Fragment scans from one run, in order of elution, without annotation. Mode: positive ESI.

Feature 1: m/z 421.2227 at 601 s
mass = 107.0855; rel_int = 0.261
mass = 119.0856; rel_int = 0.214
mass = 157.1013; rel_int = 0.195
mass = 171.1172; rel_int = 0.229
mass = 173.0964; rel_int = 0.222
mass = 199.1115; rel_int = 0.198
mass = 227.1078; rel_int = 0.215
mass = 241.1230; rel_int = 0.250
mass = 251.1450; rel_int = 0.213
mass = 255.1385; rel_int = 0.272
mass = 269.1541; rel_int = 0.411
mass = 283.1330; rel_int = 0.208
mass = 283.1695; rel_int = 0.301
mass = 287.1648; rel_int = 0.193
mass = 297.1489; rel_int = 0.301
mass = 301.1797; rel_int = 0.232
mass = 311.1642; rel_int = 0.467
mass = 315.1596; rel_int = 0.229
mass = 329.1384; rel_int = 0.217
mass = 329.1750; rel_int = 0.483
mass = 339.1600; rel_int = 0.191
mass = 343.1906; rel_int = 0.260
mass = 347.1883; rel_int = 0.191
mass = 357.1698; rel_int = 0.294
mass = 361.2049; rel_int = 0.250
mass = 371.1850; rel_int = 0.241
mass = 389.1967; rel_int = 0.384
mass = 421.2190; rel_int = 1.000

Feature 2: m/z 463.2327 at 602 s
mass = 95.0859; rel_int = 0.062
mass = 107.0856; rel_int = 0.082
mass = 119.0857; rel_int = 0.081
mass = 121.1014; rel_int = 0.069
mass = 133.1012; rel_int = 0.059
mass = 135.0807; rel_int = 0.067
mass = 145.1014; rel_int = 0.063
mass = 159.1172; rel_int = 0.058
mass = 223.1484; rel_int = 0.065
mass = 237.1275; rel_int = 0.060
mass = 269.1543; rel_int = 0.058
mass = 279.1385; rel_int = 0.061
mass = 283.1692; rel_int = 0.077
mass = 293.1545; rel_int = 0.098
mass = 311.1645; rel_int = 0.115
mass = 321.1487; rel_int = 0.059
mass = 325.1801; rel_int = 0.095
mass = 329.1749; rel_int = 0.068
mass = 339.1587; rel_int = 0.094
mass = 343.1913; rel_int = 0.075
mass = 353.1756; rel_int = 0.122
mass = 371.1855; rel_int = 0.130
mass = 385.2010; rel_int = 0.088
mass = 389.1953; rel_int = 0.063
mass = 399.1802; rel_int = 0.063
mass = 413.1971; rel_int = 0.081
mass = 431.2092; rel_int = 0.130
mass = 463.2296; rel_int = 1.000

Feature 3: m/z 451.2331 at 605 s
mass = 95.0857; rel_int = 0.464
mass = 107.0857; rel_int = 0.467
mass = 119.0856; rel_int = 0.559
mass = 157.1018; rel_int = 0.491
mass = 169.1018; rel_int = 0.456
mass = 199.1120; rel_int = 0.441
mass = 211.1121; rel_int = 0.415
mass = 215.1073; rel_int = 0.459
mass = 225.1282; rel_int = 0.603
mass = 229.1231; rel_int = 0.479
mass = 239.1438; rel_int = 0.499
mass = 243.1380; rel_int = 0.419
mass = 253.1227; rel_int = 0.458
mass = 257.1537; rel_int = 0.484
mass = 267.1387; rel_int = 0.928
mass = 271.1699; rel_int = 0.531
mass = 281.1539; rel_int = 0.593
mass = 285.1486; rel_int = 0.478
mass = 299.1644; rel_int = 0.869
mass = 309.1481; rel_int = 0.431
mass = 313.1803; rel_int = 0.590
mass = 327.1588; rel_int = 0.838
mass = 341.1759; rel_int = 1.000
mass = 359.1869; rel_int = 0.854
mass = 369.1690; rel_int = 0.453
mass = 373.2025; rel_int = 0.422
mass = 387.1822; rel_int = 0.532
mass = 419.2083; rel_int = 0.685

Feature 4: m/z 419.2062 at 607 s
mass = 119.0855; rel_int = 0.073
mass = 121.1013; rel_int = 0.068
mass = 133.1016; rel_int = 0.064
mass = 157.1018; rel_int = 0.061
mass = 171.1168; rel_int = 0.066
mass = 197.1319; rel_int = 0.067
mass = 211.1120; rel_int = 0.067
mass = 225.1279; rel_int = 0.072
mass = 239.1436; rel_int = 0.077
mass = 267.1389; rel_int = 0.092
mass = 267.1732; rel_int = 0.063
mass = 281.1536; rel_int = 0.088
mass = 285.1482; rel_int = 0.107
mass = 295.1335; rel_int = 0.086
mass = 299.1651; rel_int = 0.101
mass = 309.1485; rel_int = 0.082
mass = 327.1590; rel_int = 0.131
mass = 327.1960; rel_int = 0.079
mass = 341.1736; rel_int = 0.060
mass = 341.2114; rel_int = 0.072
mass = 345.1696; rel_int = 0.077
mass = 355.1543; rel_int = 0.067
mass = 359.1848; rel_int = 0.100
mass = 369.1670; rel_int = 0.066
mass = 369.2084; rel_int = 0.082
mass = 387.1756; rel_int = 0.100
mass = 387.2248; rel_int = 0.079
mass = 419.2038; rel_int = 1.000

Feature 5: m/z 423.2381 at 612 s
mass = 107.0858; rel_int = 0.692
mass = 119.0857; rel_int = 0.686
mass = 121.1013; rel_int = 0.539
mass = 133.1015; rel_int = 0.653
mass = 157.1017; rel_int = 0.553
mass = 159.1168; rel_int = 0.482
mass = 173.0966; rel_int = 0.495
mass = 183.1176; rel_int = 0.473
mass = 197.1324; rel_int = 0.486
mass = 201.1279; rel_int = 0.546
mass = 211.1123; rel_int = 0.471
mass = 225.1279; rel_int = 0.560
mass = 229.1229; rel_int = 0.640
mass = 253.1594; rel_int = 0.600
mass = 257.1553; rel_int = 0.803
mass = 271.1702; rel_int = 0.789
mass = 281.1546; rel_int = 0.566
mass = 285.1494; rel_int = 0.596
mass = 285.1849; rel_int = 0.630
mass = 299.1641; rel_int = 0.893
mass = 313.1808; rel_int = 1.000
mass = 331.1908; rel_int = 0.906
mass = 341.1765; rel_int = 0.623
mass = 349.2028; rel_int = 0.492
mass = 359.1877; rel_int = 0.755
mass = 373.2020; rel_int = 0.623
mass = 374.2088; rel_int = 0.621
mass = 391.2186; rel_int = 0.864

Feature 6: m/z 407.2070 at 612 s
mass = 119.0859; rel_int = 0.139
mass = 157.1018; rel_int = 0.144
mass = 173.0968; rel_int = 0.144
mass = 185.1323; rel_int = 0.171
mass = 213.1276; rel_int = 0.155
mass = 227.1443; rel_int = 0.161
mass = 255.1382; rel_int = 0.276
mass = 255.1748; rel_int = 0.148
mass = 269.1539; rel_int = 0.228
mass = 273.1485; rel_int = 0.138
mass = 283.1369; rel_int = 0.150
mass = 283.1642; rel_int = 0.146
mass = 287.1646; rel_int = 0.173
mass = 297.1492; rel_int = 0.209
mass = 297.1854; rel_int = 0.250
mass = 298.1532; rel_int = 0.147
mass = 301.1451; rel_int = 0.152
mass = 315.1594; rel_int = 0.305
mass = 315.1961; rel_int = 0.166
mass = 329.1754; rel_int = 0.146
mass = 329.2073; rel_int = 0.150
mass = 330.1779; rel_int = 0.138
mass = 333.1703; rel_int = 0.183
mass = 343.1912; rel_int = 0.171
mass = 347.1868; rel_int = 0.176
mass = 357.2069; rel_int = 0.183
mass = 375.2217; rel_int = 0.214
mass = 407.2038; rel_int = 1.000

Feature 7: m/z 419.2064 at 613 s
mass = 119.0860; rel_int = 0.080
mass = 157.1012; rel_int = 0.057
mass = 171.1175; rel_int = 0.062
mass = 185.1321; rel_int = 0.055
mass = 197.1334; rel_int = 0.068
mass = 211.1126; rel_int = 0.061
mass = 225.1282; rel_int = 0.073
mass = 239.1435; rel_int = 0.074
mass = 253.1219; rel_int = 0.076
mass = 267.1393; rel_int = 0.109
mass = 267.1731; rel_int = 0.057
mass = 281.1533; rel_int = 0.107
mass = 285.1483; rel_int = 0.070
mass = 295.1686; rel_int = 0.060
mass = 299.1635; rel_int = 0.082
mass = 309.1486; rel_int = 0.089
mass = 309.1844; rel_int = 0.097
mass = 327.1585; rel_int = 0.123
mass = 327.1960; rel_int = 0.089
mass = 341.1745; rel_int = 0.068
mass = 341.2107; rel_int = 0.107
mass = 355.1514; rel_int = 0.061
mass = 355.1934; rel_int = 0.067
mass = 359.1841; rel_int = 0.081
mass = 369.2059; rel_int = 0.068
mass = 387.1738; rel_int = 0.085
mass = 387.2244; rel_int = 0.114
mass = 419.2021; rel_int = 1.000

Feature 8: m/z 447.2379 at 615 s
mass = 93.0702; rel_int = 0.050
mass = 95.0858; rel_int = 0.058
mass = 107.0859; rel_int = 0.067
mass = 157.1020; rel_int = 0.053
mass = 171.1174; rel_int = 0.060
mass = 173.0968; rel_int = 0.051
mass = 175.1123; rel_int = 0.055
mass = 183.1177; rel_int = 0.052
mass = 213.1282; rel_int = 0.049
mass = 243.1385; rel_int = 0.052
mass = 253.1224; rel_int = 0.058
mass = 281.1540; rel_int = 0.049
mass = 295.1696; rel_int = 0.088
mass = 309.1500; rel_int = 0.051
mass = 309.1854; rel_int = 0.057
mass = 323.1647; rel_int = 0.073
mass = 327.1963; rel_int = 0.052
mass = 337.1807; rel_int = 0.090
mass = 341.1751; rel_int = 0.056
mass = 355.1913; rel_int = 0.122
mass = 369.2079; rel_int = 0.065
mass = 373.2018; rel_int = 0.061
mass = 383.1862; rel_int = 0.070
mass = 387.2169; rel_int = 0.059
mass = 397.2000; rel_int = 0.071
mass = 415.2124; rel_int = 0.079
mass = 432.0936; rel_int = 0.061
mass = 447.2357; rel_int = 1.000

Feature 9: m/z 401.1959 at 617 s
mass = 107.0854; rel_int = 0.046
mass = 119.0854; rel_int = 0.068
mass = 121.1009; rel_int = 0.042
mass = 157.1008; rel_int = 0.046
mass = 197.1324; rel_int = 0.042
mass = 221.1325; rel_int = 0.058
mass = 225.1277; rel_int = 0.042
mass = 239.1432; rel_int = 0.043
mass = 249.1270; rel_int = 0.056
mass = 253.1217; rel_int = 0.044
mass = 263.1425; rel_int = 0.048
mass = 267.1377; rel_int = 0.081
mass = 281.1529; rel_int = 0.108
mass = 295.1320; rel_int = 0.056
mass = 295.1686; rel_int = 0.069
mass = 309.1483; rel_int = 0.105
mass = 309.1847; rel_int = 0.061
mass = 323.1630; rel_int = 0.059
mass = 327.1584; rel_int = 0.054
mass = 327.1959; rel_int = 0.042
mass = 337.1425; rel_int = 0.049
mass = 341.1770; rel_int = 0.097
mass = 341.2108; rel_int = 0.097
mass = 351.1951; rel_int = 0.044
mass = 369.1672; rel_int = 0.108
mass = 369.2105; rel_int = 0.114
mass = 383.2228; rel_int = 0.045
mass = 401.1921; rel_int = 1.000

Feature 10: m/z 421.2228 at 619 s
mass = 95.0861; rel_int = 0.102
mass = 107.0858; rel_int = 0.126
mass = 109.1017; rel_int = 0.111
mass = 119.0858; rel_int = 0.152
mass = 133.1020; rel_int = 0.111
mass = 157.1020; rel_int = 0.104
mass = 199.1133; rel_int = 0.102
mass = 209.1336; rel_int = 0.123
mass = 213.1279; rel_int = 0.127
mass = 227.1445; rel_int = 0.103
mass = 237.1290; rel_int = 0.104
mass = 241.1242; rel_int = 0.104
mass = 251.1451; rel_int = 0.119
mass = 255.1382; rel_int = 0.128
mass = 269.1556; rel_int = 0.199
mass = 283.1719; rel_int = 0.145
mass = 297.1511; rel_int = 0.156
mass = 301.1823; rel_int = 0.117
mass = 311.1664; rel_int = 0.190
mass = 312.1702; rel_int = 0.118
mass = 329.1772; rel_int = 0.250
mass = 339.1619; rel_int = 0.100
mass = 343.1929; rel_int = 0.135
mass = 357.1722; rel_int = 0.131
mass = 361.2032; rel_int = 0.149
mass = 372.1878; rel_int = 0.149
mass = 389.1908; rel_int = 0.148
mass = 421.2200; rel_int = 1.000

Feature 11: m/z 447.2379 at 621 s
mass = 93.0702; rel_int = 0.045
mass = 95.0858; rel_int = 0.046
mass = 107.0858; rel_int = 0.063
mass = 119.0858; rel_int = 0.047
mass = 123.0808; rel_int = 0.041
mass = 133.1018; rel_int = 0.061
mass = 175.1120; rel_int = 0.042
mass = 185.1333; rel_int = 0.043
mass = 197.1336; rel_int = 0.042
mass = 239.1440; rel_int = 0.041
mass = 267.1391; rel_int = 0.046
mass = 277.1593; rel_int = 0.052
mass = 281.1540; rel_int = 0.050
mass = 295.1696; rel_int = 0.061
mass = 309.1855; rel_int = 0.064
mass = 313.1813; rel_int = 0.057
mass = 323.1649; rel_int = 0.071
mass = 327.1965; rel_int = 0.049
mass = 337.1806; rel_int = 0.099
mass = 341.1764; rel_int = 0.052
mass = 355.1921; rel_int = 0.082
mass = 369.2060; rel_int = 0.050
mass = 383.1848; rel_int = 0.059
mass = 383.2245; rel_int = 0.040
mass = 387.2182; rel_int = 0.044
mass = 398.2039; rel_int = 0.048
mass = 415.2102; rel_int = 0.082
mass = 447.2439; rel_int = 1.000

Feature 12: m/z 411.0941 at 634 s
mass = 81.0703; rel_int = 0.085
mass = 95.0860; rel_int = 0.151
mass = 107.0858; rel_int = 0.101
mass = 109.1017; rel_int = 0.115
mass = 119.0863; rel_int = 0.103
mass = 121.1014; rel_int = 0.129
mass = 133.1015; rel_int = 0.117
mass = 135.0808; rel_int = 0.091
mass = 137.0964; rel_int = 0.089
mass = 145.1018; rel_int = 0.083
mass = 157.1017; rel_int = 0.103
mass = 159.0811; rel_int = 0.085
mass = 161.0963; rel_int = 0.084
mass = 169.0868; rel_int = 0.117
mass = 181.0869; rel_int = 0.104
mass = 185.1337; rel_int = 0.087
mass = 227.1452; rel_int = 0.091
mass = 255.1402; rel_int = 0.083
mass = 269.1560; rel_int = 0.119
mass = 291.1408; rel_int = 0.085
mass = 301.1833; rel_int = 0.082
mass = 302.1852; rel_int = 0.142
mass = 330.1805; rel_int = 0.104
mass = 351.1956; rel_int = 0.117
mass = 362.2043; rel_int = 0.237
mass = 370.2096; rel_int = 0.111
mass = 379.1932; rel_int = 0.107
mass = 411.0954; rel_int = 1.000

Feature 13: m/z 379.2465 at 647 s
mass = 81.0701; rel_int = 0.051
mass = 93.0704; rel_int = 0.038
mass = 95.0857; rel_int = 0.055
mass = 107.0859; rel_int = 0.057
mass = 109.1016; rel_int = 0.071
mass = 133.1015; rel_int = 0.047
mass = 149.0240; rel_int = 0.065
mass = 157.1015; rel_int = 0.059
mass = 159.1172; rel_int = 0.039
mass = 171.1168; rel_int = 0.065
mass = 185.1326; rel_int = 0.037
mass = 213.1642; rel_int = 0.043
mass = 217.1596; rel_int = 0.052
mass = 227.1799; rel_int = 0.041
mass = 245.1906; rel_int = 0.051
mass = 259.1706; rel_int = 0.073
mass = 269.1906; rel_int = 0.048
mass = 287.1998; rel_int = 0.060
mass = 291.1960; rel_int = 0.061
mass = 297.1843; rel_int = 0.047
mass = 301.2174; rel_int = 0.056
mass = 305.2123; rel_int = 0.101
mass = 315.1966; rel_int = 0.043
mass = 319.1688; rel_int = 0.038
mass = 329.2120; rel_int = 0.050
mass = 330.2148; rel_int = 0.067
mass = 347.2250; rel_int = 0.092
mass = 379.2453; rel_int = 1.000

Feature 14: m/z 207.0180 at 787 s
mass = 115.9643; rel_int = 1.000
mass = 116.9721; rel_int = 0.077
mass = 133.9749; rel_int = 0.447
mass = 156.9910; rel_int = 0.104
mass = 165.9913; rel_int = 0.076
mass = 184.0019; rel_int = 0.142

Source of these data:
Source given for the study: environmental samples
MS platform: Q Exactive
Preparation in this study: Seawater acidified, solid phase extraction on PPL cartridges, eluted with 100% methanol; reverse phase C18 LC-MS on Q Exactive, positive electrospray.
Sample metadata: setting: Station M; extract: solid phase extraction (PPL), methanol; method: C18 reverse phase, Q Exactive, positive ESI; material: dissolved organic matter from seawater (PPL extract)
Study: Lab ETNP 2017 and 2018
Tags: DOM, marine metabolomes
